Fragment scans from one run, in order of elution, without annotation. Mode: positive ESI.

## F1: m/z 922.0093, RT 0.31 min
149.9493/4
164.9587/4
165.9405/3
166.9519/3
167.9378/4
185.9513/4
185.9714/3
212.9135/3
226.9125/4
227.9240/9
228.9102/8
229.9202/31
232.9283/4
236.9610/7
244.9335/3
245.9399/16
246.9242/9
247.9331/31
248.9174/6
249.9194/7
250.9119/11
268.9212/3
299.9285/6
317.9333/3
319.9327/4
321.9300/5
789.9954/3
922.0117/100

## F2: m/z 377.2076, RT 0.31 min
181.0993/9
184.8925/6
195.9797/6
197.9059/7
225.0384/5
226.8631/5
231.0798/11
234.8935/7
235.0948/7
250.1385/7
259.1175/6
261.1335/12
263.8873/7
266.0152/6
268.0582/8
275.9010/6
283.0925/5
289.1520/5
296.8978/6
305.0327/8
311.1819/7
335.1573/8
355.1929/6
372.0769/5
375.1916/13
375.2245/15
375.2620/6
377.2114/100

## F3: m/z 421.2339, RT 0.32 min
147.9884/46
153.0337/68
163.0897/73
169.0297/65
183.1461/94
191.8766/54
205.0793/64
215.1403/59
216.8068/59
226.1065/53
229.9961/73
230.1153/58
232.0124/49
233.0938/54
247.9485/48
260.8106/64
261.2549/49
261.9758/65
291.8880/70
296.3491/90
333.1724/100
333.8452/65
390.2538/48
391.1861/48
400.6824/71
403.1354/49
419.1930/48
419.2283/78

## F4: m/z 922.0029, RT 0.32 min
165.9490/2
167.9376/4
185.9543/4
210.9205/4
212.9182/6
225.9400/3
227.9278/13
228.9141/5
229.9241/22
232.9291/5
234.9641/2
238.9685/2
244.9195/3
245.9374/14
246.9206/4
247.9300/22
248.9162/13
249.9278/4
250.9100/10
257.9501/3
259.9500/3
261.9519/3
297.9290/3
299.9289/3
319.9301/3
321.9282/9
789.9884/6
922.0091/100

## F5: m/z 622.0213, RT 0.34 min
192.8607/8
202.9615/10
210.9536/7
212.9147/11
225.9268/10
227.0175/7
227.9221/8
228.9028/9
229.9178/9
241.9567/8
243.9352/7
245.9354/9
246.8560/10
246.9187/18
247.9274/12
287.9465/10
302.7917/7
345.7313/7
427.1138/7
433.8573/10
475.9995/7
476.4086/7
477.9847/13
491.1709/7
539.9995/19
562.7477/7
584.6119/8
622.0278/100

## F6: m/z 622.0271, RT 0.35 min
164.9622/15
166.9424/8
177.9712/7
183.9466/9
192.9642/9
212.9148/15
225.9335/16
228.9075/17
232.9380/7
243.9354/9
243.9651/9
245.9402/12
247.9279/14
248.9223/9
267.7486/7
281.2808/7
301.8747/8
388.7518/8
393.9786/9
397.3584/7
415.9597/8
447.4165/7
451.1216/7
455.9854/11
458.1461/7
489.2853/7
539.9995/23
622.0306/100

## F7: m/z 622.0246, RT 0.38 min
170.9776/7
183.9505/7
185.9440/7
195.9151/8
208.9142/10
210.9199/14
212.9278/9
225.9297/8
227.9254/8
228.9099/7
229.9258/8
242.9252/10
243.9379/10
245.9362/9
246.9144/8
251.9166/7
369.8858/7
393.9383/7
415.9621/9
433.4135/7
444.7858/7
454.7993/8
477.9857/7
478.0280/7
540.0021/22
540.0942/7
567.1088/7
622.0308/100

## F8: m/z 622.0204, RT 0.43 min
147.0396/26
167.9425/39
182.9689/45
196.9884/29
212.9133/29
214.8046/33
225.9281/41
227.9324/60
228.9067/61
229.9232/43
234.8232/28
243.9421/70
244.9285/37
245.9328/100
246.9286/37
247.9353/64
248.9091/51
331.8820/29
387.3427/27
400.4832/35
412.9222/30
425.3381/29
456.3975/37
475.9816/37
540.0063/37
542.0065/26
578.2938/28
579.2819/27

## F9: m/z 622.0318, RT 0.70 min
167.9363/7
194.9232/5
196.9614/7
227.9280/5
228.9086/10
229.9199/5
243.9408/9
245.9400/5
246.9214/8
247.9264/7
321.7014/5
413.9835/8
420.3950/6
421.2758/5
439.4915/5
454.1310/5
469.7648/6
472.8709/7
477.7761/5
478.0128/7
540.0051/18
543.4531/5
566.7740/5
585.7825/5
622.0363/100

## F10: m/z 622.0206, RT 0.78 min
212.9160/8
227.9268/17
228.9162/12
229.9260/8
243.9392/5
245.9431/9
246.9208/5
247.9367/5
258.8924/6
276.8081/5
307.7731/5
331.9468/7
381.3174/6
393.9621/7
405.2552/7
414.8627/5
419.2820/5
429.0370/5
439.7846/6
439.8812/5
443.8334/5
466.7739/6
477.9881/6
539.2277/5
539.9952/18
540.0292/9
622.0238/100

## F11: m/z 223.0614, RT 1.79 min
145.9881/16
146.0075/7
146.9691/8
148.9948/14
152.9992/12
158.9888/9
159.9648/9
160.0038/8
160.9197/8
161.0475/8
165.9740/8
173.9856/15
175.9791/11
180.0012/7
180.9432/8
185.0314/8
189.0284/12
190.0342/11
191.0019/73
192.0054/15
192.9922/26
194.9986/8
202.8727/7
207.0330/37
208.0305/17
209.0134/100
210.0186/12
212.9946/8

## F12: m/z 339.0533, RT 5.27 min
145.9986/13
149.9819/8
150.9859/100
151.9795/10
160.9832/11
162.9881/8
163.1080/12
164.9835/9
165.0034/14
168.9958/17
169.9861/8
176.9992/14
183.0028/9
191.0146/19
192.9772/8
194.9008/12
194.9755/20
204.9708/34
205.0067/9
208.9820/21
209.0266/34
210.0366/9
212.9852/15
223.0382/20
242.1917/8
253.0131/18
253.8224/8
316.1248/13

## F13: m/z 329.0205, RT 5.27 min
146.9702/9
150.9833/25
156.8680/16
162.8762/19
164.9473/8
168.9921/12
171.8647/11
172.8641/38
188.8734/10
189.8865/10
190.8721/100
191.0145/12
194.9001/10
194.9802/7
198.8669/11
200.8653/35
201.8730/14
202.8808/16
204.8845/21
208.8835/66
209.0260/23
218.8724/14
222.9050/24
226.9016/9
228.8713/9
229.0791/8
236.8780/17
240.9082/22

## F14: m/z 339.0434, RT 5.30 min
146.9707/10
148.9840/7
150.9853/100
151.9835/8
160.9797/13
161.9916/6
163.0016/7
164.9715/7
165.0037/14
168.9929/16
187.0013/8
191.0189/30
192.9802/7
194.9716/36
204.9682/12
208.9977/7
209.0231/37
210.0187/10
212.9858/25
213.9863/11
225.0052/7
226.9984/9
235.0129/15
241.0155/11
242.0891/6
253.0142/13
267.0281/8
298.1113/12

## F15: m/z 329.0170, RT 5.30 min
150.9856/23
156.8677/10
162.8813/10
163.0807/8
170.8723/8
172.8600/59
180.8864/10
183.0133/10
188.8776/20
189.8779/16
190.8730/100
191.0121/9
194.9858/9
198.8733/8
200.8685/55
201.8677/22
202.8721/17
204.8904/18
206.8840/11
208.8826/63
209.8864/11
216.8811/10
218.8652/16
222.8988/13
226.8981/32
228.8717/11
236.8803/25
240.9153/18

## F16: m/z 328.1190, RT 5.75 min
156.8646/11
171.8643/12
172.0021/11
172.8616/51
174.8789/8
180.8828/9
186.0185/14
188.8759/11
190.8721/100
191.8722/10
198.8724/10
199.8699/15
200.8710/44
201.8650/18
202.8689/17
204.8847/12
206.8897/17
208.8822/54
218.8683/20
222.8980/24
226.8931/22
228.8760/10
240.9120/8
246.8668/10
254.9295/10
264.8700/16
270.1128/9
282.8835/8

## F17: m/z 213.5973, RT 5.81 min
144.9966/13
148.9750/12
149.9413/100
150.9412/10
151.0191/12
151.9358/29
152.1481/11
152.9229/10
153.0006/11
154.9829/10
155.0617/13
160.9892/12
161.9694/11
163.0277/11
163.9528/75
165.0245/10
165.9554/21
169.9475/11
170.0041/14
178.9765/12
179.0251/10
180.0275/10
181.9859/10
185.0187/12
197.0208/10
201.0468/12
203.0478/20
207.0166/12

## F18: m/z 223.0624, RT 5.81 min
145.9989/16
150.9685/10
151.0363/8
153.0490/7
156.9651/7
160.0092/20
164.9883/8
165.0411/14
166.8725/7
170.0047/8
171.0118/8
176.9766/10
180.9799/8
181.0307/16
184.0655/11
186.8705/7
190.9385/8
190.9992/100
191.9974/8
192.0173/10
193.0248/7
196.9704/7
207.0314/14
208.0380/9
209.0116/53
211.0099/10
214.9775/12
216.9937/10

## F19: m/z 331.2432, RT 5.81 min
147.0780/13
149.0998/16
153.1224/10
153.1405/11
155.1171/13
156.8667/18
167.1068/21
170.8666/10
172.8616/37
173.8631/14
179.8770/13
180.8890/16
190.8714/100
200.8694/32
201.8690/13
202.8705/11
204.8691/9
204.8929/12
204.9713/10
206.8861/13
208.8839/38
218.8659/38
222.8956/21
236.8715/9
240.9087/11
247.8765/10
264.8707/14
305.0256/11

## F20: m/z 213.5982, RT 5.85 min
145.9879/13
147.9454/10
149.0054/22
149.9413/100
151.0250/15
151.9382/22
154.9627/11
155.0126/20
157.0301/10
161.9827/13
163.9517/20
164.9596/13
165.9539/18
172.9988/13
173.0219/10
181.0271/14
181.9662/10
183.9724/15
184.9271/10
184.9984/12
185.0258/16
193.8924/9
195.0112/13
195.0478/10
196.9214/9
202.0340/10
210.0159/11
211.0359/10

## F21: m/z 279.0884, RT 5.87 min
145.9667/5
146.9733/7
149.1430/6
153.0639/5
154.0775/5
159.0343/6
162.8939/5
163.9716/6
164.9519/5
167.0081/5
171.0338/9
171.9706/5
173.0539/7
180.9089/8
183.0401/7
200.7963/5
201.0460/100
202.0465/5
202.9723/5
203.0586/5
206.9689/5
212.8557/7
219.0573/30
220.0592/13
226.9669/6
233.0781/15
234.0844/7
279.0887/24

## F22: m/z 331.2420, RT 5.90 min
147.1180/10
149.0985/8
155.1093/8
156.8653/11
157.0999/6
163.1100/7
165.1302/7
169.1232/7
172.8634/48
175.1102/7
189.8737/8
190.8732/100
191.8738/7
193.1244/9
200.8682/28
202.8781/10
204.8834/15
208.8831/43
210.8936/7
218.8659/17
219.8818/8
222.9007/14
226.8919/10
226.9167/7
228.8775/10
240.9236/6
246.8633/7
277.2155/6

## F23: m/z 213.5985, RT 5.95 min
144.9578/12
148.0019/11
149.0127/22
149.9409/100
150.9745/11
151.1291/13
151.9429/22
155.0296/13
156.0237/13
161.9586/12
163.9595/37
164.9979/15
165.9586/13
171.0100/27
172.8643/15
178.0744/13
179.0563/12
180.9933/12
181.0348/15
182.0366/17
183.0133/14
185.0269/12
189.0217/26
189.1618/14
190.8803/12
199.0379/23
205.0141/15
209.0294/16

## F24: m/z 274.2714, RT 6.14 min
144.9999/9
150.8314/10
150.9614/17
153.0176/23
154.9997/10
157.9955/13
164.9754/11
168.9948/11
170.0676/14
173.9868/16
175.9365/13
176.9528/13
178.0036/12
180.8843/11
191.9429/12
205.8571/12
213.2324/11
214.8933/11
221.9678/12
230.2529/29
230.8849/13
249.8951/9
256.2607/33
257.1171/11
257.1499/12
257.2656/10
257.7984/10
274.2754/100

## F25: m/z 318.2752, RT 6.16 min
146.8379/6
161.0929/7
162.8341/6
180.8404/12
182.8370/5
190.8448/9
192.8428/9
198.8524/11
199.8757/7
203.1429/20
203.9029/5
205.0130/5
208.8337/10
208.8658/6
210.8540/13
212.8711/6
218.8495/12
219.1745/100
220.1779/19
226.8542/13
226.8986/6
228.8705/7
234.8521/7
236.8288/7
244.8666/5
254.8411/7
256.7949/5
286.8091/7

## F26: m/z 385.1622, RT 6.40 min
144.9955/27
149.1060/16
169.0240/17
185.0224/20
196.0502/22
219.1362/17
227.0450/30
237.0329/26
237.0593/21
239.0353/73
242.0522/18
244.8938/17
251.0657/20
251.0857/19
253.0560/30
255.0653/21
257.0486/95
259.0622/34
271.0561/51
272.0747/20
273.0775/35
275.0577/100
285.0823/19
289.0671/20
296.3380/19
297.0844/20
349.1503/71
367.1768/25

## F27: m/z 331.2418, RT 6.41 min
147.1169/29
156.8675/14
156.8832/16
165.1248/34
171.1129/14
172.8622/100
172.9217/16
174.8778/14
175.8843/14
190.8704/91
191.8884/19
192.8721/15
194.9846/13
200.8680/55
200.8957/14
201.8679/21
202.8668/16
203.1346/17
204.8877/35
208.8798/67
210.8960/13
218.8697/28
222.8991/30
226.8815/19
228.8801/33
240.9083/14
254.8944/16
277.2234/15

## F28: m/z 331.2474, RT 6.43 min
149.0958/35
149.9450/15
151.0721/15
161.1540/12
165.1317/24
171.8623/22
172.8617/45
173.9816/12
180.8885/23
189.8902/20
190.8714/100
194.9055/14
200.8672/62
201.8691/31
201.9108/12
203.8662/13
204.8872/18
207.9709/14
208.8826/59
210.1073/12
218.8701/35
222.9012/33
226.8908/24
226.9385/18
236.8782/35
240.9035/30
246.9042/14
266.0260/13

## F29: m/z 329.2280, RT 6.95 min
156.8654/11
162.8773/7
170.8673/8
172.8630/71
172.8990/8
174.8699/6
188.8724/9
190.8721/100
191.8801/6
198.8620/8
200.8676/50
201.8627/12
202.8745/22
204.8867/12
206.8828/6
208.8828/37
218.8748/13
220.8755/6
220.8992/7
222.8984/12
226.8910/28
228.8731/11
236.8785/9
240.9055/15
246.8610/8
254.9210/9
264.8749/11
268.9041/7

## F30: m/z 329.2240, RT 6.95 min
156.8642/18
162.8763/12
170.8679/17
172.8615/67
173.8683/10
189.8715/13
189.8959/9
190.8721/100
194.8997/11
199.8726/11
200.8691/55
201.8668/29
202.8677/28
204.8944/16
207.8896/15
208.8808/88
218.8680/24
219.8775/8
222.8989/44
224.8984/9
226.8936/30
228.8768/11
236.8832/9
240.9017/15
246.8591/12
254.8847/10
278.8949/9
329.2271/19

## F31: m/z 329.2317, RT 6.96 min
156.8769/10
172.8682/29
173.8649/7
174.8751/9
188.8760/14
189.8766/8
190.8713/100
191.8686/12
198.8723/11
199.8737/7
200.8698/33
200.9102/10
202.8743/18
204.8874/15
206.8786/9
207.8925/7
208.8824/45
218.8822/14
219.8749/9
222.8944/14
226.8961/32
228.8748/15
228.9040/7
234.8919/9
236.8788/18
240.9141/17
254.8854/12
268.9015/8

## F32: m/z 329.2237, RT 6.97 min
156.8665/17
167.9878/16
170.8709/15
172.8620/66
179.8941/16
188.8805/35
189.8746/16
190.8742/100
200.8723/39
201.8626/27
202.8882/24
204.8683/27
208.8814/96
208.9063/24
209.8804/15
218.8746/21
220.8920/26
222.9028/24
226.8965/81
236.8706/29
239.8936/19
240.9129/25
246.8559/38
264.9076/18
278.8499/22
282.8793/16
306.2937/16
329.2223/28

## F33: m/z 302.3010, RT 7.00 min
144.9607/35
145.8780/50
160.9921/32
161.0240/28
176.9160/25
180.9912/25
183.0424/25
186.9493/27
187.8896/30
188.8962/32
189.8702/24
199.0629/26
205.9401/34
206.9197/27
213.8793/29
214.9005/29
217.8931/33
221.0284/24
226.1263/25
236.9319/24
242.1049/25
244.8002/25
262.0299/29
268.8314/28
277.0956/25
283.1312/25
284.2900/100
285.3068/80

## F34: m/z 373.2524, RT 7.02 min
144.8661/8
172.8634/14
174.0987/7
174.8775/7
180.9432/6
190.8718/18
199.9599/7
201.8679/18
204.8875/9
216.8044/6
216.8752/9
218.8705/15
219.8769/12
220.8970/8
226.8915/7
236.8360/7
236.8760/36
240.9068/6
243.8778/7
244.1730/6
254.8840/13
263.8646/6
268.2729/14
268.9014/9
279.1115/6
285.0140/7
335.2202/7
373.2543/100

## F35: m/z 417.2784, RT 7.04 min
178.0151/35
183.1446/36
186.8734/40
195.9858/81
203.0313/35
217.0486/35
222.9635/35
237.0206/37
246.8678/48
249.9076/38
254.8329/34
255.8996/39
262.8602/38
264.9296/35
270.2493/100
270.2907/39
270.8902/35
271.2441/42
273.7861/46
274.8508/37
275.8479/40
288.9745/38
295.8487/38
317.9597/35
319.3852/40
336.9173/47
342.1670/35
409.2552/60

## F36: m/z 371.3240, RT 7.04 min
144.8665/8
155.9821/7
162.8760/9
170.8629/8
172.8628/8
173.8716/8
174.0237/8
189.8813/8
190.8718/10
190.9110/10
193.1893/8
194.8980/7
198.8989/9
200.8753/8
201.8612/19
208.8765/19
209.0488/7
216.8779/11
218.8668/40
219.8727/7
222.8291/7
226.8990/8
236.8796/19
250.8867/9
254.9042/8
268.2627/100
269.2700/16
288.9113/8

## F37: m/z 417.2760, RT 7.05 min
145.1078/21
146.0568/25
148.9869/23
163.0019/18
172.9811/20
175.9701/18
178.0129/30
182.0251/20
182.0406/20
195.9803/20
196.8559/28
199.9974/24
202.8738/20
217.1069/19
221.9026/28
222.8573/20
223.8209/27
230.9527/22
257.8915/19
268.8209/21
270.2430/100
285.9718/20
290.8487/25
293.0115/20
350.6597/23
353.2474/20
374.2149/23
400.2890/25

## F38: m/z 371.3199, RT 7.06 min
172.8723/14
172.9083/8
176.9874/8
190.8705/19
190.8916/15
200.8645/19
201.8680/18
202.8657/8
208.8824/18
217.8734/10
218.8674/36
226.8979/21
233.8893/9
236.8761/16
237.0256/8
250.8522/8
250.8890/24
252.8859/8
252.9186/8
254.8955/15
262.7851/7
268.2619/100
269.2722/44
270.0169/7
282.9203/8
288.0544/9
347.7450/7
349.3619/8

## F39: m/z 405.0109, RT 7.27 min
144.8695/18
145.9820/9
147.9912/10
149.0600/100
150.0782/9
156.8753/8
162.8752/8
168.0497/8
173.0382/12
177.0197/9
181.0353/8
182.8964/8
190.8672/8
199.8685/12
215.8190/9
229.9378/10
235.0814/10
241.1212/13
246.8115/22
252.8199/14
259.1411/10
262.8265/8
275.8226/10
277.1527/10
303.0150/9
318.8006/10
322.8239/13
355.1446/12

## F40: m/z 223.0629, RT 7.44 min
145.9919/18
149.0438/9
150.9852/21
151.0242/18
153.0242/9
156.9770/8
159.9683/15
160.0080/15
160.9573/7
167.0420/11
170.9398/9
173.0250/12
173.9845/23
177.9619/9
181.9986/9
190.8515/8
190.9976/52
192.0032/29
192.9962/9
196.9824/9
197.0184/12
201.0106/10
207.0334/15
208.0267/11
209.0058/100
210.0085/11
211.0058/8
213.0008/11

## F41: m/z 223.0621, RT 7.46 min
145.9927/43
147.9975/10
148.1112/10
148.9729/10
149.9678/9
159.9411/9
159.9646/9
160.0089/14
160.9794/13
161.9714/11
161.9988/15
164.9897/14
168.9928/15
170.0374/9
173.9930/10
175.0006/11
178.9944/9
179.0435/9
183.0252/11
183.0689/9
186.9866/11
189.0139/10
190.9989/100
192.0022/17
192.9971/16
196.8680/12
207.0293/36
209.0134/66

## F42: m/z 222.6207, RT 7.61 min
147.0471/24
147.0862/13
148.9967/11
149.9815/9
158.0269/9
158.9904/12
159.0149/10
159.9688/100
160.0028/16
161.9653/9
166.9472/10
168.9859/9
169.0187/10
169.9861/12
173.9859/37
179.9714/10
181.9682/12
186.0198/9
191.0388/11
191.9903/11
195.0589/11
198.8961/10
207.0348/33
207.1076/9
208.9991/10
209.0184/16
209.1509/9
219.0689/9

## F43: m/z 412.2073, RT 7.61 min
146.9906/11
148.9884/12
167.0146/11
179.0485/12
227.0293/14
227.0777/11
229.0589/16
323.1668/14
331.1394/14
333.1471/19
335.1656/29
341.1779/21
349.1830/13
351.1591/53
353.1774/93
354.1960/21
367.1856/20
367.2410/15
369.1747/49
370.1752/13
371.1840/100
371.2393/23
372.1890/19
383.1851/14
385.1989/43
385.2726/12
386.2080/12
389.1933/15

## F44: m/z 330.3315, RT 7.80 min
156.8618/7
162.8837/9
170.8645/9
171.8737/10
172.8635/40
174.8773/7
180.8880/11
189.8750/16
190.8727/100
191.0158/8
191.8763/13
200.8661/34
201.8665/11
202.8696/10
204.8459/8
204.8964/13
207.8936/8
208.8816/40
217.8817/7
218.8762/11
222.8972/24
226.8946/21
231.8816/9
236.8741/10
240.9106/21
246.8586/8
268.2940/8
286.3218/7

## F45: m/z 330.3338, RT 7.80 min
144.8669/18
156.8725/13
170.8610/16
171.8641/14
172.8616/99
190.8700/100
200.8685/65
201.8647/22
202.8775/18
204.8874/25
206.8789/17
207.8860/13
208.8827/80
209.8847/18
217.8715/13
218.8777/19
220.8958/16
222.8982/31
226.8932/58
228.8708/30
236.8716/26
240.9057/37
246.8615/20
250.8964/13
254.8642/15
264.8716/17
312.3298/31
330.3340/81

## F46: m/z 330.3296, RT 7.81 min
156.8694/11
162.8761/6
172.8613/67
173.8700/10
180.8859/7
186.8786/7
190.8726/100
191.8748/13
199.8878/6
200.8690/50
201.8669/17
202.8733/25
204.8856/29
208.8819/53
209.8942/6
217.8887/9
218.8833/12
220.8768/9
222.9000/31
226.8925/29
228.8727/8
236.8725/11
236.8919/6
240.9108/26
246.8638/18
253.9119/6
264.8755/6
312.3255/17

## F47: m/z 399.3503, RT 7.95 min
144.8667/6
149.9445/5
168.0775/5
172.0040/8
186.9385/5
189.8736/7
208.0843/5
219.8753/11
220.8598/13
223.1386/6
226.8913/6
238.9101/6
239.8340/5
240.8842/5
241.8653/6
252.2524/6
256.8818/6
272.8113/6
288.8100/9
293.1013/5
296.2936/100
297.3007/28
303.7452/5
306.8987/6
318.7911/7
352.2040/7
360.8360/5
366.2198/6

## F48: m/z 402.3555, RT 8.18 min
145.9942/4
170.9274/3
176.9699/4
189.0209/4
200.8743/4
211.0658/3
216.9018/3
217.0035/4
230.7842/3
236.8960/3
237.9569/3
244.1214/3
250.8784/4
253.2287/4
283.2637/100
284.2679/19
285.2703/3
288.8263/3
290.8515/3
300.9321/3
304.3373/3
309.8380/3
316.8126/3
342.0816/3
358.9186/3
361.8106/3
396.4303/5
402.3495/10

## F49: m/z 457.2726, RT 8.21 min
149.0226/4
162.8764/5
169.0177/4
172.8623/4
181.1160/4
198.1427/4
240.9326/4
258.8993/4
269.8154/4
269.8384/4
288.8332/4
297.0240/5
304.1325/4
305.7552/4
313.1624/7
314.8131/4
315.7911/4
318.7888/7
324.8021/4
329.9390/5
333.8088/4
336.8159/4
345.8516/4
352.8450/4
364.8365/4
370.3779/4
424.2805/4
457.2761/100

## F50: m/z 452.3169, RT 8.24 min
145.1274/44
146.9580/11
152.9867/15
155.0739/100
156.0797/21
157.0847/23
163.1339/49
164.1428/18
173.0764/31
183.0419/11
200.9980/14
217.1118/17
240.9603/11
246.8640/16
253.9345/15
261.1313/12
277.0068/18
294.9447/13
303.3310/11
311.3580/13
316.7404/12
317.1999/15
332.3008/20
344.0150/11
347.1877/15
362.2767/17
401.3037/17
405.2617/13

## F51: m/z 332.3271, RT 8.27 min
145.8826/8
163.8725/10
165.0698/9
172.8735/9
174.8756/14
179.8800/7
184.8730/9
188.9053/7
189.8730/14
190.8719/10
200.8659/21
200.8950/10
201.8705/11
202.8681/14
208.8848/21
218.8630/13
218.9083/7
236.8910/8
237.8947/9
240.2679/100
240.9366/8
241.2645/15
243.1240/12
254.8791/10
254.9282/13
312.2735/9
330.2253/8
332.3284/15

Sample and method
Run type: blank
Dataset: 20200311 Pseudomonas psychrophila sp JB418 MS2
Accession: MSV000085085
